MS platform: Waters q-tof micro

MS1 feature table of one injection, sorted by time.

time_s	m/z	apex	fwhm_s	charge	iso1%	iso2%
320	1191.398	3.2e3	4	2	144	-
320	601.519	2.4e3	4	-	-	-
320	820.651	2.2e3	2	1	45	-
320	853.581	2.1e3	3	-	-	-
320	759.564	1.4e3	1	-	-	-
320	827.571	4.6e3	1	-	-	-
320	808.584	1.6e3	1	-	-	-
320	841.581	1.4e3	2	-	-	-
321	766.564	3.0e3	3	-	-	-
321	788.336	1.6e3	1	-	-	-
321	629.552	6.7e3	3	1	47	-
321	807.594	2.9e3	5	2	67	-
321	789.445	2.8e3	3	-	-	-
321	790.082	2.4e3	2	-	-	-
321	767.587	2.1e3	3	-	-	-
321	792.555	1.1e4	3	1	44	-
321	789.888	3.4e3	3	-	-	-
321	790.457	3.3e3	1	-	-	-
322	846.654	1.2e4	2	-	-	-
322	811.101	3.0e3	3	-	-	-
322	813.679	2.7e3	3	-	-	-
322	851.679	1.4e3	2	-	-	-
322	721.590	1.4e3	2	-	-	-
322	813.610	4.1e3	4	-	-	-
322	808.592	2.0e3	3	1	41	-
322	895.569	1.5e3	4	-	-	-
323	759.636	5.7e3	3	-	-	-
323	781.593	2.9e3	4	-	-	-
323	850.658	2.8e3	2	-	-	-
323	878.665	1.6e3	4	-	-	-
323	894.557	1.5e3	3	-	-	-
323	786.636	1.1e4	7	-	-	-
323	788.534	2.3e3	2	-	-	-
323	833.647	1.6e3	3	-	-	-
323	829.582	1.6e3	5	-	-	-
323	807.626	2.2e3	1	-	-	-
323	888.622	2.0e3	1	-	-	-
323	729.561	1.7e3	3	-	-	-
323	733.565	1.4e3	2	-	-	-
323	872.683	2.3e3	3	-	-	-
323	737.617	2.0e3	2	-	-	-
323	704.561	2.0e3	2	1	32	-
323	717.563	1.6e3	3	-	-	-
323	769.600	1.4e3	2	-	-	-
323	785.654	8.4e3	3	-	-	-
323	848.629	7.0e3	3	1	67	-
323	787.642	5.5e3	3	-	-	-
323	839.633	3.1e3	5	-	-	-
323	704.552	1.6e3	3	1	41	-
324	844.616	5.7e3	2	-	-	-
324	600.571	2.4e3	5	-	-	-
324	905.603	2.2e3	3	-	-	-
324	802.575	1.5e3	2	-	-	-
324	852.586	8.9e3	4	1	54	-
324	757.590	4.8e3	5	-	-	-
324	758.578	4.5e3	3	1	43	-
324	916.678	2.4e3	3	1	73	-
324	847.633	1.9e3	2	-	-	-
324	829.600	1.5e3	2	-	-	-
324	904.605	4.5e3	4	1	48	-
324	696.649	2.8e3	3	1	55	-
324	854.605	2.2e3	2	-	-	-
324	845.619	2.6e3	2	-	-	-
324	610.594	2.2e3	2	-	-	-
324	794.610	1.7e3	1	-	-	-
324	807.633	1.6e3	1	-	-	-
324	808.628	1.5e3	3	1	58	-
324	862.632	1.1e4	4	1	52	27
324	624.605	4.9e3	2	1	38	-
324	530.529	1.8e3	2	-	-	-
324	891.665	1.6e3	5	-	-	-
324	930.625	1.5e3	3	1	58	-
325	818.655	2.6e3	4	-	-	-
325	812.543	1.8e3	4	-	-	-
325	1170.049	1.5e3	1	1	38	-
325	731.576	1.5e3	5	-	-	-
325	813.627	3.0e3	2	-	-	-
325	149.024	2.7e3	4	-	-	-
325	875.658	1.5e3	2	-	-	-
325	879.600	4.0e3	1	-	-	-
325	619.530	2.4e3	3	-	-	-
325	338.344	2.2e3	4	-	-	-
325	640.573	1.9e3	1	-	-	-
325	551.877	1.8e3	3	2	54	-
325	708.509	1.8e3	3	1	58	-
325	782.603	9.7e3	3	1	49	-
325	657.488	4.1e3	2	-	-	-
325	626.592	3.6e3	3	-	-	-
325	614.549	3.5e3	2	1	44	-
325	888.646	3.2e3	2	1	46	-
325	853.650	3.0e3	2	1	26	-
325	845.582	2.1e3	3	-	-	-
325	615.495	1.5e3	3	-	-	-
325	664.589	1.4e3	2	-	-	-
326	636.559	8.1e3	3	1	40	12
326	641.513	5.6e3	2	1	49	-
326	574.557	5.4e3	3	1	39	-
326	667.527	3.8e3	2	1	49	-
326	551.377	3.2e3	5	2	61	-
326	802.570	3.1e3	1	1	38	-
326	663.570	2.6e3	2	-	-	-
326	806.615	2.4e3	3	-	-	-
326	666.579	2.1e3	2	-	-	-
326	853.664	2.0e3	3	-	-	-
326	601.526	1.7e3	2	-	-	-
326	808.611	1.4e3	2	-	-	-
326	684.508	1.4e3	2	-	-	-
326	792.569	4.5e3	2	-	-	-
326	592.561	1.9e3	3	1	49	-
326	821.616	1.5e3	1	-	-	-
326	794.573	7.4e3	3	1	39	-
326	776.552	6.9e3	2	-	-	-
326	662.573	5.9e3	3	1	52	-
326	610.534	1.7e3	2	-	-	-
326	827.628	1.4e3	2	1	41	-
326	646.549	1.4e3	2	-	-	-
326	631.565	4.4e3	3	1	52	-
326	870.639	2.9e3	2	-	-	-
326	613.553	2.0e3	3	-	-	-
326	819.590	1.7e3	1	-	-	-
326	801.628	1.7e3	2	-	-	-
326	792.540	1.6e3	2	-	-	-
326	767.585	1.6e3	2	-	-	-
326	766.572	4.5e3	2	1	38	-
326	844.581	2.3e3	1	-	-	-
326	364.262	1.8e3	3	-	-	-
326	339.289	1.8e3	1	-	-	-
326	665.472	1.6e3	2	-	-	-
326	514.332	1.4e3	2	-	-	-
327	804.635	5.9e3	4	1	30	-
327	777.556	3.5e3	2	-	-	-
327	311.239	1.6e3	2	-	-	-
327	745.549	1.6e3	4	-	-	-
327	627.535	4.5e3	2	-	-	-
327	787.640	4.3e3	6	-	-	-
327	514.326	1.5e3	2	-	-	-
327	628.529	1.5e3	1	-	-	-
327	758.512	8.4e3	4	1	41	15
327	827.641	1.5e3	1	-	-	-
327	764.520	4.7e3	5	-	-	-
327	739.527	1.7e3	1	2	72	-
328	782.648	4.1e3	2	1	41	-
328	819.651	1.4e3	3	-	-	-
328	720.986	5.4e3	2	-	-	-
328	90.158	1.7e3	2	-	-	-
328	84.815	1.4e3	1	-	-	-
328	724.563	4.4e3	2	-	-	-
328	84.973	2.1e3	2	-	-	-
328	90.163	1.8e3	2	-	-	-
328	89.969	1.8e3	2	-	-	-
328	95.524	1.5e3	2	-	-	-
328	90.155	1.5e3	2	-	-	-
328	90.172	1.5e3	2	-	-	-
328	753.032	1.4e3	4	-	-	-
329	760.585	4.7e3	2	-	-	-
329	830.641	1.8e3	1	-	-	-
329	90.007	1.4e3	2	-	-	-
329	765.532	2.6e3	3	1	26	-
329	791.656	2.2e3	5	-	-	-
329	752.541	2.1e3	3	1	57	-
329	801.619	1.6e3	2	-	-	-
329	771.565	1.9e3	5	-	-	-
329	746.818	1.7e3	1	-	-	-
329	752.530	1.5e3	2	-	-	-
329	746.860	1.4e3	2	-	-	-
329	531.471	1.4e3	2	-	-	-
329	868.672	5.9e3	9	1	29	-
329	716.561	5.9e3	3	-	-	-
329	549.529	1.8e3	2	-	-	-
329	631.580	1.4e3	1	-	-	-
330	419.353	1.1e4	2	1	30	6
330	784.526	7.2e3	2	1	37	19
330	800.619	4.4e3	3	-	-	-
330	786.591	2.9e3	1	-	-	-
330	339.290	2.1e3	8	-	-	-
330	808.665	7.7e3	3	1	57	13
330	717.562	2.3e3	5	-	-	-
330	888.655	1.8e3	1	-	-	-
330	858.528	1.6e3	3	-	-	-
330	531.489	1.5e3	2	-	-	-
330	626.588	7.0e3	6	1	49	15
330	598.541	3.3e3	3	1	34	-
330	624.557	3.1e3	2	-	-	-
330	563.506	2.3e3	2	1	27	-
330	832.657	1.5e3	3	-	-	-
330	569.433	1.5e3	1	-	-	-
330	805.599	1.2e4	2	1	63	-
330	794.574	4.6e3	1	-	-	-
330	756.640	4.5e3	2	-	-	-
330	738.629	3.8e3	2	-	-	-
330	313.275	2.8e3	3	-	-	-
330	603.499	2.4e3	3	1	46	-
330	325.275	2.0e3	3	-	-	-
330	645.600	1.6e3	4	-	-	-
330	662.565	1.5e3	2	-	-	-
331	791.559	4.6e3	9	1	42	16
331	761.619	2.4e3	2	-	-	-
331	631.563	1.9e3	6	-	-	-
331	778.618	8.7e3	5	1	48	-
331	849.655	6.9e3	3	-	-	-
